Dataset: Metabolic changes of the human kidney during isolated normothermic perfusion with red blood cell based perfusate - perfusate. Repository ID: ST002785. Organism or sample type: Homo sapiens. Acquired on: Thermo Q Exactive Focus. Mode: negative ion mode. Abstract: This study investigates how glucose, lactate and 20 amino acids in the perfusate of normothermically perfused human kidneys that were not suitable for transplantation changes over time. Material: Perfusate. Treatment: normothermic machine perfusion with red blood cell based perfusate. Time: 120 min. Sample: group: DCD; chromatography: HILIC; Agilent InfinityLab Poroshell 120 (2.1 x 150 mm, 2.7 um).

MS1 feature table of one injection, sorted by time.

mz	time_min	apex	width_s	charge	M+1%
92.034	1.63	7.7e4	32	-	-
176.817	1.64	1.3e5	13	-	-
121.039	1.64	1.0e5	25	-	-
201.821	1.64	5.6e4	9	-	-
180.999	1.64	5.0e4	12	-	-
119.069	1.64	3.4e4	12	-	-
197.031	1.64	3.2e4	8	-	-
236.971	1.65	1.1e5	16	-	-
428.103	1.65	8.1e4	15	-	-
242.176	1.65	6.6e4	6	-	-
101.024	1.65	1.3e5	19	-	-
223.020	1.66	6.1e4	15	-	-
127.040	1.66	5.3e4	17	-	-
143.021	1.67	6.6e4	17	-	-
181.009	1.67	6.2e4	14	-	-
142.917	1.67	5.6e4	18	-	-
164.056	1.67	4.9e4	15	-	-
143.991	1.67	3.1e4	14	-	-
174.059	1.68	9.5e4	7	-	-
254.961	1.68	3.3e4	14	-	-
180.813	1.68	9.0e4	15	-	-
254.015	1.68	3.0e4	7	-	-
127.001	1.70	2.0e5	19	-	-
135.047	1.70	5.5e4	18	-	-
162.913	1.70	3.1e4	15	-	-
217.878	1.70	5.1e4	5	-	-
300.094	1.70	3.9e4	17	-	-
156.912	1.70	3.0e4	22	-	-
129.019	1.71	1.6e5	14	-	-
190.859	1.71	1.4e5	6	-	-
192.856	1.71	8.2e4	7	-	-
140.919	1.71	5.1e4	17	-	-
115.004	1.72	1.8e5	19	-	-
213.784	1.72	3.7e4	10	-	-
156.012	1.72	3.1e4	27	-	-
247.892	1.73	4.7e4	6	-	-
167.837	1.74	1.4e5	11	-	-
220.873	1.74	9.4e4	5	-	-
360.115	1.74	8.4e4	17	-	-
169.834	1.75	1.7e5	9	-	-
171.831	1.75	8.8e4	11	-	-
344.037	1.75	5.5e4	8	-	-
195.851	1.75	4.0e4	7	-	-
193.854	1.76	1.8e5	6	-	-
136.863	1.76	1.4e5	23	-	-
143.868	1.76	4.9e4	6	-	-
105.019	1.77	5.3e4	20	-	-
229.119	1.77	4.9e4	14	-	-
237.804	1.77	2.9e4	8	-	-
163.840	1.78	1.2e5	8	-	-
163.008	1.80	3.6e4	25	-	-
157.976	1.80	3.5e4	26	-	-
125.900	1.81	5.4e4	6	-	-
233.811	1.81	3.9e4	10	-	-
111.020	1.82	1.1e5	67	-	-
178.844	1.82	9.9e4	13	-	-
153.868	1.82	8.0e4	8	-	-
138.890	1.82	6.2e4	10	-	-
235.808	1.82	4.8e4	10	-	-
196.903	1.82	4.2e4	15	-	-
235.120	1.82	5.6e4	15	-	-
215.138	1.82	4.1e4	17	-	-
208.789	1.83	4.0e4	10	-	-
134.080	1.83	3.3e4	14	-	-
150.075	1.85	3.7e4	14	-	-
180.842	1.86	1.0e5	13	-	-
194.093	1.86	5.4e4	13	-	-
180.078	1.86	4.9e4	21	-	-
155.865	1.86	4.7e4	8	-	-
148.970	1.86	3.2e4	15	-	-
210.088	1.86	1.4e5	13	-	-
137.072	1.86	4.5e4	15	-	-
191.107	1.86	3.9e4	29	-	-
333.131	1.86	3.3e4	14	-	-
204.924	1.86	3.0e4	9	-	-
349.074	1.87	2.6e5	8	-	-
407.032	1.87	7.0e4	10	-	-
124.984	1.87	6.2e4	10	-	-
161.072	1.87	4.9e4	29	-	-
319.152	1.87	4.5e4	27	-	-
357.937	1.87	3.7e4	8	-	-
192.078	1.87	3.4e4	16	-	-
147.056	1.87	3.0e4	76	-	-
163.896	1.88	9.4e4	9	-	-
208.921	1.88	5.6e4	11	-	-
433.087	1.88	3.5e4	8	-	-
409.029	1.88	3.0e4	9	-	-
165.894	1.89	8.9e4	9	-	-
177.905	1.89	6.6e4	14	-	-
350.076	1.89	3.2e4	7	-	-
384.007	1.89	3.1e4	6	-	-
344.037	1.90	5.5e4	4	-	-
187.014	1.90	4.5e4	8	-	-
179.902	1.90	4.5e4	12	-	-
338.067	1.90	2.9e4	6	-	-
134.973	1.90	2.9e4	3	-	-
152.939	1.91	1.1e5	7	-	-
232.979	1.91	1.0e5	5	-	-
76.970	1.91	5.9e4	10	-	-
74.962	1.91	4.0e4	9	-	-
230.916	1.91	3.8e4	5	-	-
116.972	1.91	2.6e5	11	-	-
166.983	1.91	2.6e5	10	-	-
176.983	1.91	2.3e5	5	-	-
151.043	1.91	1.7e5	18	-	-
154.947	1.91	1.1e5	6	-	-
201.906	1.91	8.9e4	14	-	-
173.957	1.91	8.8e4	5	-	-
186.973	1.91	8.2e4	4	-	-
336.070	1.91	7.6e4	12	-	-
113.926	1.91	7.6e4	13	-	-
254.961	1.91	6.3e4	5	-	-
368.081	1.91	6.1e4	6	-	-
364.055	1.91	5.4e4	4	-	-
287.082	1.91	5.1e4	10	-	-
217.061	1.91	5.1e4	10	-	-
96.977	1.91	4.2e4	9	-	-
174.954	1.91	4.1e4	9	-	-
154.936	1.91	4.0e4	7	-	-
404.058	1.91	3.6e4	5	-	-
181.009	1.91	3.2e4	5	-	-
100.933	1.92	1.5e5	10	-	-
212.002	1.92	1.0e5	5	-	-
118.969	1.92	7.8e4	13	-	-
133.923	1.92	3.0e4	10	-	-
131.944	1.92	1.6e5	10	-	-
140.986	1.92	9.3e4	12	-	-
128.950	1.92	8.2e4	11	-	-
156.999	1.92	6.9e4	3	-	-
95.980	1.92	6.8e4	10	-	-
428.102	1.92	6.2e4	6	-	-
255.090	1.92	6.0e4	9	-	-
249.099	1.92	5.3e4	8	-	-
229.020	1.92	4.3e4	10	-	-
197.031	1.92	3.0e4	5	-	-
206.163	1.92	2.9e4	9	-	-
201.017	1.92	2.9e4	6	-	-
230.012	1.93	1.4e5	6	-	-
239.096	1.93	7.2e4	8	-	-
225.110	1.93	6.0e4	9	-	-
150.002	1.93	3.4e4	17	-	-
162.940	1.93	3.2e4	8	-	-
180.033	1.94	6.5e4	7	-	-
205.159	1.94	1.9e5	22	-	-
166.022	1.94	1.1e5	12	-	-
99.925	1.94	5.3e4	10	-	-
299.201	1.94	4.3e4	5	-	-
250.054	1.94	3.1e4	5	-	-
119.976	1.94	3.0e4	7	-	-
217.034	1.95	8.7e4	5	-	-
146.025	1.95	8.0e4	16	-	-
116.894	1.95	3.8e4	9	-	-
210.931	1.95	3.7e4	8	-	-
239.129	1.96	8.8e4	8	-	-
223.020	1.96	7.9e4	7	-	-
241.105	1.96	6.5e4	6	-	-
224.077	1.96	5.1e4	8	-	-
136.991	1.96	5.0e4	9	-	-
149.097	1.96	3.7e4	4	-	-
232.924	1.96	3.2e4	5	-	-
339.199	1.97	2.7e5	9	1	21
193.087	1.97	1.8e5	5	-	-
213.964	1.97	1.7e5	8	-	-
150.056	1.97	1.3e5	16	-	-
120.035	1.97	1.2e5	9	-	-
118.932	1.97	1.2e5	9	-	-
407.162	1.97	5.5e4	6	-	-
160.046	1.97	3.5e4	5	-	-
192.033	1.97	3.9e4	5	-	-
171.060	1.97	3.0e4	5	-	-
201.066	1.98	3.8e4	9	-	-
297.152	1.98	1.9e5	8	1	17
309.279	1.98	1.8e5	4	1	22
222.080	1.98	1.5e5	9	-	-
168.999	1.98	1.1e5	10	-	-
307.264	1.98	1.1e5	4	-	-
236.096	1.98	1.0e5	9	-	-
381.373	1.98	6.3e4	4	-	-
399.220	1.98	5.2e4	2	-	-
277.059	1.98	5.1e4	14	-	-
375.220	1.99	2.9e5	3	-	-
343.265	1.99	2.3e5	3	1	17
363.251	1.99	2.1e5	3	1	22
327.232	1.99	1.7e5	3	-	-
367.358	1.99	1.5e5	4	1	30
305.248	1.99	1.2e5	3	1	20
341.269	1.99	1.0e5	4	-	-
339.326	1.99	9.6e4	3	-	-
309.174	1.99	8.0e4	8	-	-
339.207	1.99	7.7e4	2	-	-
395.389	1.99	6.9e4	4	-	-
199.064	1.99	6.2e4	8	-	-
270.088	1.99	6.2e4	10	-	-
342.269	1.99	6.1e4	3	-	-
94.990	1.99	6.1e4	9	-	-
235.973	1.99	5.7e4	9	-	-
207.012	1.99	5.7e4	6	-	-
361.235	1.99	5.5e4	2	-	-
267.077	1.99	5.3e4	3	-	-
341.205	1.99	5.0e4	2	-	-
301.217	1.99	4.8e4	3	-	-
329.248	1.99	4.8e4	3	-	-
353.342	1.99	4.3e4	4	-	-
162.019	1.99	3.4e4	8	-	-
311.295	2.00	2.4e5	4	1	25
365.267	2.00	2.0e5	3	1	21
315.209	2.00	1.5e5	3	1	23
171.012	2.00	9.4e4	5	-	-
225.069	2.00	7.8e4	5	-	-
197.060	2.00	7.0e4	8	-	-
568.334	2.00	5.7e4	3	-	-
295.264	2.00	5.7e4	3	-	-
185.048	2.00	4.8e4	7	-	-
563.504	2.00	4.3e4	1	-	-
136.028	2.00	4.0e4	8	-	-
343.219	2.00	3.8e4	2	-	-
116.035	2.00	3.2e4	4	-	-
312.172	2.00	8.8e4	8	-	-
565.520	2.00	7.2e4	1	-	-
341.249	2.00	5.4e4	2	-	-
409.178	2.00	4.7e4	6	-	-
331.264	2.00	4.0e4	4	-	-
92.025	2.00	3.8e4	9	-	-
277.217	2.01	2.8e5	3	1	19
137.024	2.01	2.1e5	3	-	-
539.504	2.01	1.9e5	2	1	33
343.284	2.01	1.9e5	3	-	-
341.222	2.01	1.5e5	3	-	-
344.285	2.01	1.1e5	3	-	-
570.350	2.01	8.8e4	3	-	-
537.488	2.01	8.4e4	2	-	-
215.033	2.01	7.7e4	10	-	-
192.989	2.01	7.5e4	8	-	-
329.269	2.01	7.5e4	3	-	-
297.279	2.01	6.7e4	3	-	-
376.223	2.01	6.6e4	2	-	-
567.535	2.01	6.5e4	1	-	-
268.801	2.01	6.3e4	18	-	-
561.487	2.01	6.3e4	2	-	-
533.454	2.01	6.2e4	1	-	-
226.007	2.01	6.0e4	3	-	-
88.004	2.01	5.1e4	8	-	-
332.173	2.01	3.8e4	2	-	-
373.203	2.01	3.8e4	2	-	-
232.059	2.01	3.5e4	3	-	-
194.987	2.01	2.9e4	7	-	-
511.473	2.01	1.8e5	2	-	-
121.944	2.01	1.7e5	19	-	-
158.049	2.01	1.2e5	8	-	-
152.002	2.01	1.1e5	2	-	-
349.205	2.01	1.0e5	2	-	-
365.237	2.01	8.3e4	3	-	-
538.642	2.01	6.6e4	1	-	-
246.075	2.01	5.7e4	2	-	-
133.992	2.01	3.8e4	5	-	-
449.218	2.01	3.3e4	4	-	-
123.021	2.01	3.1e4	9	-	-
336.374	2.02	2.7e5	2	-	-
313.191	2.02	2.4e5	2	1	18
290.347	2.02	2.3e5	2	-	-
510.611	2.02	2.2e5	2	-	-
313.386	2.02	1.9e5	2	-	-
327.253	2.02	1.9e5	2	1	17
239.201	2.02	1.8e5	2	-	-
124.991	2.02	1.8e5	9	-	-
301.238	2.02	1.4e5	2	-	-
280.991	2.02	1.3e5	2	-	-
332.915	2.02	1.3e5	10	-	-
323.189	2.02	1.3e5	1	-	-
542.318	2.02	1.2e5	3	-	-
187.097	2.02	1.2e5	2	-	-
315.041	2.02	1.1e5	9	-	-
312.329	2.02	1.1e5	2	-	-
187.051	2.02	9.7e4	2	-	-
509.749	2.02	9.7e4	1	-	-
337.204	2.02	9.5e4	2	-	-
315.382	2.02	8.5e4	2	-	-
541.456	2.02	8.3e4	1	-	-
331.918	2.02	8.3e4	10	-	-
292.344	2.02	8.1e4	2	-	-
110.976	2.02	6.5e4	10	-	-
179.056	2.02	6.0e4	10	-	-
302.984	2.02	6.0e4	2	-	-
279.994	2.02	5.6e4	2	-	-
335.367	2.02	5.6e4	2	-	-
287.222	2.02	5.5e4	3	-	-
289.341	2.02	5.3e4	1	-	-
229.057	2.02	5.0e4	4	-	-
258.921	2.02	4.9e4	10	-	-
357.937	2.02	4.3e4	3	-	-
200.002	2.02	3.1e4	13	-	-
213.186	2.03	2.7e5	2	-	-
297.243	2.03	2.2e5	4	-	-
157.087	2.03	2.2e5	3	-	-
225.186	2.03	1.9e5	2	-	-
425.173	2.03	1.2e5	2	-	-
251.352	2.03	9.4e4	2	-	-
329.922	2.03	8.7e4	5	-	-
214.047	2.03	8.4e4	3	-	-
243.992	2.03	8.3e4	2	-	-
300.376	2.03	8.3e4	2	-	-
238.343	2.03	7.7e4	2	-	-
377.450	2.03	7.6e4	2	-	-
326.048	2.03	7.3e4	4	-	-
167.035	2.03	7.3e4	2	-	-
217.854	2.03	7.1e4	4	-	-
338.960	2.03	6.3e4	2	-	-
425.363	2.03	5.5e4	2	-	-
313.238	2.03	5.4e4	2	-	-
397.332	2.03	4.9e4	2	-	-
369.301	2.03	4.9e4	2	-	-
299.222	2.03	4.8e4	2	-	-
452.193	2.03	4.5e4	3	-	-
197.031	2.03	4.3e4	5	-	-
178.054	2.03	4.1e4	2	-	-
303.039	2.03	4.0e4	3	-	-
131.957	2.03	3.8e4	11	-	-
411.347	2.03	3.5e4	3	-	-
216.853	2.03	2.4e5	7	-	-
143.071	2.03	1.7e5	2	-	-
387.181	2.03	1.4e5	2	-	-
174.887	2.03	1.4e5	11	-	-
404.014	2.03	1.1e5	11	-	-
169.063	2.03	1.1e5	11	-	-
272.063	2.03	1.1e5	5	-	-
411.119	2.03	8.4e4	4	-	-
152.035	2.03	8.1e4	5	-	-
248.080	2.03	7.9e4	2	-	-
110.899	2.03	6.3e4	135	-	-
173.081	2.03	5.8e4	3	-	-
167.107	2.03	4.8e4	9	-	-
162.893	2.03	4.0e4	9	-	-
295.227	2.03	3.7e4	3	-	-
152.883	2.04	2.1e5	16	-	-
150.886	2.04	2.0e5	15	-	-
185.154	2.04	1.8e5	4	-	-
145.050	2.04	9.9e4	3	-	-
163.896	2.04	8.7e4	6	-	-
108.902	2.04	8.2e4	138	-	-
411.194	2.04	7.9e4	3	-	-
241.012	2.04	7.5e4	4	-	-
154.881	2.04	7.0e4	16	-	-
210.842	2.04	6.6e4	18	-	-
437.972	2.04	6.5e4	7	-	-
384.007	2.04	6.1e4	4	-	-
439.969	2.04	5.4e4	7	-	-
97.965	2.04	5.3e4	29	-	-
176.884	2.04	4.8e4	12	-	-
197.038	2.04	4.4e4	4	-	-
254.997	2.04	4.3e4	16	-	-
193.854	2.04	3.8e4	17	-	-
165.894	2.04	9.2e4	6	-	-
183.139	2.04	8.2e4	4	-	-
299.259	2.04	7.7e4	4	-	-
187.014	2.04	6.1e4	4	-	-
208.845	2.04	5.5e4	16	-	-
256.994	2.04	5.3e4	15	-	-
233.918	2.04	4.9e4	16	-	-
142.917	2.04	4.3e4	5	-	-
231.921	2.04	3.4e4	18	-	-
311.222	2.04	3.4e4	6	-	-
407.032	2.04	3.3e4	4	-	-
169.123	2.05	1.3e5	5	-	-
249.113	2.05	7.2e4	3	-	-
217.144	2.05	6.5e4	3	-	-
201.149	2.05	3.3e4	3	-	-
163.040	2.05	8.5e4	4	-	-
175.124	2.05	7.8e4	35	-	-
205.123	2.05	4.2e4	4	-	-
153.092	2.06	4.5e4	4	-	-
221.154	2.06	2.9e4	3	-	-
329.152	2.07	2.7e5	4	1	20
149.108	2.07	2.6e5	60	1	11
271.228	2.07	8.6e4	5	-	-
178.844	2.07	7.3e4	5	-	-
211.059	2.07	6.8e4	5	-	-
236.105	2.07	4.1e4	4	-	-
213.149	2.07	3.7e4	9	-	-
352.056	2.07	3.6e4	3	-	-
230.952	2.07	3.0e4	3	-	-
179.902	2.07	2.9e4	2	-	-
248.973	2.07	2.1e5	36	-	-
214.021	2.07	1.2e5	6	-	-
138.890	2.07	1.0e5	8	-	-
203.129	2.07	1.0e5	5	-	-
180.842	2.07	7.4e4	5	-	-
356.170	2.07	6.6e4	4	-	-
155.108	2.07	6.3e4	8	-	-
417.159	2.07	6.3e4	16	-	-
180.078	2.07	4.8e4	45	-	-
237.061	2.07	4.8e4	3	-	-
449.364	2.07	3.7e4	6	-	-
129.095	2.07	3.7e4	4	-	-
160.061	2.07	3.1e4	9	-	-
495.405	2.07	3.0e4	6	-	-
209.129	2.07	3.0e4	48	-	-
153.868	2.08	1.1e5	7	-	-
433.086	2.08	1.0e5	8	1	29
167.837	2.08	8.0e4	13	-	-
155.865	2.08	7.1e4	7	-	-
